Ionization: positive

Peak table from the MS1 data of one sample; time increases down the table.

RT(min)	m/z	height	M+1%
10.59	854.562	2.6e4	26
10.59	810.887	2.6e4	-
10.59	797.514	2.0e4	-
10.59	741.532	1.7e4	-
10.59	437.237	1.5e4	-
10.59	862.613	1.0e4	-
10.59	309.088	8.6e3	-
10.59	866.511	6.4e3	-
10.60	723.496	2.8e4	-
10.60	728.520	2.4e4	-
10.60	793.558	2.4e4	-
10.60	816.578	1.9e4	-
10.60	721.472	1.9e4	-
10.60	818.597	1.6e4	-
10.60	896.539	1.2e4	-
10.60	858.588	1.2e4	-
10.60	738.523	1.1e4	-
10.60	860.612	1.1e4	-
10.60	749.511	7.6e3	-
10.60	922.555	5.8e3	-
10.60	544.337	5.4e3	-
10.60	273.917	2.7e4	-
10.60	777.547	2.5e4	-
10.60	788.898	2.4e4	-
10.60	780.060	2.3e4	-
10.60	494.809	2.1e4	-
10.60	476.308	2.1e4	-
10.60	385.902	1.7e4	-
10.60	784.866	1.5e4	-
10.60	257.939	1.5e4	-
10.60	478.763	1.4e4	-
10.60	765.056	1.2e4	-
10.60	362.883	1.2e4	-
10.60	336.221	1.1e4	-
10.60	223.990	1.1e4	-
10.60	868.533	1.1e4	-
10.60	700.520	1.0e4	-
10.60	822.636	9.8e3	-
10.60	385.277	9.2e3	-
10.60	785.068	9.0e3	-
10.60	803.521	9.0e3	-
10.60	234.883	8.5e3	-
10.60	360.219	8.4e3	-
10.60	377.740	7.4e3	-
10.60	747.483	7.3e3	-
10.60	520.339	6.3e3	-
10.60	583.511	4.8e3	-
10.60	469.771	4.6e3	-
10.61	575.504	2.6e4	36
10.61	716.518	2.6e4	-
10.61	702.545	2.5e4	-
10.61	390.767	2.4e4	-
10.61	601.518	2.2e4	34
10.61	410.764	2.0e4	-
10.61	838.624	2.0e4	-
10.61	822.523	1.9e4	51
10.61	404.786	1.9e4	-
10.61	426.319	1.9e4	-
10.61	797.622	1.9e4	-
10.61	776.554	1.7e4	-
10.61	477.755	1.7e4	-
10.61	870.539	1.6e4	-
10.61	339.220	1.6e4	-
10.61	364.261	1.5e4	-
10.61	395.757	1.5e4	45
10.61	766.053	1.4e4	-
10.61	361.271	1.2e4	-
10.61	490.813	1.2e4	-
10.61	406.289	1.2e4	-
10.61	331.844	1.2e4	-
10.61	800.628	1.2e4	-
10.61	476.745	1.1e4	-
10.61	346.255	1.1e4	-
10.61	721.578	1.1e4	-
10.61	822.642	1.1e4	-
10.61	807.083	9.5e3	-
10.61	856.574	9.4e3	-
10.61	293.181	9.3e3	-
10.61	218.911	8.6e3	-
10.61	497.199	7.8e3	-
10.61	701.543	7.8e3	-
10.61	475.215	7.6e3	-
10.61	599.497	6.9e3	-
10.61	343.785	6.8e3	-
10.61	594.485	6.5e3	-
10.61	492.342	6.5e3	-
10.61	800.519	6.3e3	-
10.61	549.489	5.5e3	-
10.61	369.742	4.9e3	-
10.61	145.980	4.8e3	-
10.61	379.758	4.6e3	-
10.61	526.287	4.4e3	-
10.61	247.891	2.8e4	-
10.61	627.533	2.5e4	46
10.61	603.532	2.5e4	-
10.61	577.518	2.1e4	30
10.61	381.740	1.8e4	55
10.61	242.913	1.5e4	-
10.61	605.551	1.4e4	33
10.61	743.589	1.4e4	-
10.61	143.980	1.3e4	-
10.61	625.513	1.1e4	-
10.61	335.164	1.0e4	-
10.61	380.271	9.8e3	-
10.61	370.750	8.8e3	-
10.61	403.769	8.8e3	-
10.61	456.756	7.8e3	-
10.61	395.246	7.7e3	-
10.61	736.586	5.9e3	-
10.61	485.730	5.1e3	-
10.61	860.504	4.8e3	-
10.62	407.755	1.9e4	-
10.62	100.957	1.9e4	-
10.62	347.817	1.3e4	-
10.62	299.887	1.2e4	-
10.62	394.751	1.2e4	-
10.62	167.985	9.3e3	-
10.62	925.502	5.7e3	-
10.62	124.956	1.9e4	-
10.62	129.953	8.3e3	-
10.62	463.259	7.7e3	-
10.62	420.770	5.1e3	-
10.62	135.990	4.1e3	-
10.63	163.990	2.4e4	-
10.63	943.392	1.7e4	-
10.63	945.394	1.1e4	-
10.63	91.505	1.0e4	-
10.63	941.385	1.0e4	-
10.63	971.418	8.5e3	-
10.63	259.895	6.6e3	-
10.63	108.961	5.9e3	-
10.63	173.928	5.5e3	-
10.63	112.978	2.6e4	-
10.63	174.954	2.6e4	-
10.63	369.350	2.2e4	29
10.63	115.963	1.8e4	-
10.63	133.927	1.3e4	-
10.63	138.994	1.2e4	-
10.63	99.512	1.0e4	-
10.63	238.943	9.3e3	-
10.63	231.141	8.1e3	-
10.63	303.884	8.1e3	-
10.63	254.915	7.4e3	-
10.63	243.922	6.1e3	-
10.63	184.984	4.8e3	-
10.63	189.113	4.4e3	-
10.64	90.507	2.8e4	-
10.64	225.911	2.8e4	18
10.64	111.983	2.1e4	-
10.64	165.112	1.0e4	-
10.64	186.955	9.9e3	-
10.64	163.098	9.5e3	-
10.64	272.933	9.0e3	-
10.64	156.985	8.1e3	-
10.64	279.096	7.4e3	-
10.64	149.082	6.8e3	-
10.64	201.974	6.4e3	-
10.64	209.939	5.6e3	-
10.64	243.919	5.2e3	-
10.64	213.888	5.2e3	-
10.64	266.935	5.0e3	-
10.64	296.859	4.6e3	-
10.64	204.887	4.2e3	-
10.64	184.002	1.7e4	-
10.64	125.083	1.2e4	-
10.64	114.967	1.1e4	-
10.64	61.008	1.0e4	-
10.64	101.950	5.9e3	-
10.64	117.958	5.6e3	-
10.64	69.994	4.1e3	-
10.65	68.994	1.2e4	-
10.66	258.887	1.5e4	-
10.66	98.513	8.7e3	-
10.66	231.907	7.6e3	-
10.66	149.956	7.3e3	-
10.66	262.919	4.5e3	-
10.66	127.966	8.0e3	-
10.66	136.463	4.9e3	-
10.67	126.956	1.0e4	-
10.67	118.065	1.3e4	-
10.67	73.532	5.2e3	-
10.68	247.894	1.9e4	-
10.68	123.040	1.6e4	-
10.68	275.888	1.5e4	-
10.68	189.962	4.7e3	-
10.68	129.067	4.4e3	-
10.68	112.956	2.4e4	-
10.68	392.815	1.2e4	15
10.68	156.040	7.9e3	-
10.68	82.014	7.3e3	-
10.68	265.900	4.6e3	-
10.68	257.979	4.6e3	-
10.68	167.549	4.5e3	-
10.68	282.903	4.2e3	-
10.69	176.971	7.7e3	-
10.69	256.951	5.1e3	-
10.69	167.013	2.3e4	-
10.70	236.939	9.8e3	-
10.70	331.841	7.6e3	-
10.70	244.946	5.4e3	-
